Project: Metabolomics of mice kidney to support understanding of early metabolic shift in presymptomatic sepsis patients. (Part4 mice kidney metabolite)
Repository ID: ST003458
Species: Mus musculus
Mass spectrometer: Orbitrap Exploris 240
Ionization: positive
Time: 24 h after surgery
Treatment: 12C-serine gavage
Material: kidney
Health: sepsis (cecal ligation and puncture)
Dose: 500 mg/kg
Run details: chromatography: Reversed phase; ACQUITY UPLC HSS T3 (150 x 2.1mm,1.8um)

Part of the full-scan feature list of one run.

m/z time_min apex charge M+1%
151.096 5.68 3.4e5 - -
501.267 5.68 3.4e5 - -
182.081 5.68 3.2e5 - -
565.310 5.68 3.1e5 - -
345.213 5.68 2.8e5 - -
457.241 5.68 2.5e5 - -
666.381 5.68 2.5e5 - -
107.070 5.68 2.4e5 - -
432.756 5.68 2.4e5 - -
241.116 5.69 1.7e6 - -
292.133 5.69 1.5e6 - -
359.240 5.69 1.2e6 1 17
401.287 5.69 1.1e6 1 20
346.137 5.69 1.1e6 - -
189.123 5.69 8.4e5 - -
354.166 5.69 6.2e5 - -
501.315 5.69 6.2e5 - -
132.102 5.69 6.2e5 - -
173.128 5.69 5.2e5 - -
201.123 5.69 4.9e5 - -
317.182 5.69 4.2e5 - -
376.148 5.69 4.1e5 - -
357.213 5.69 4.0e5 - -
274.176 5.69 4.0e5 - -
143.118 5.69 3.3e5 - -
558.361 5.69 3.3e5 - -
452.777 5.69 3.1e5 - -
389.251 5.69 2.7e5 - -
382.245 5.69 2.7e5 - -
418.907 5.70 1.2e6 3 64
377.146 5.70 8.9e5 - -
375.729 5.70 7.3e5 2 39
627.857 5.70 7.3e5 2 60
513.303 5.70 7.1e5 - -
480.714 5.70 6.8e5 2 47
100.076 5.70 6.4e5 - -
444.294 5.70 5.3e5 - -
529.822 5.70 5.0e5 2 60
356.758 5.70 4.5e5 2 42
473.308 5.70 4.0e5 - -
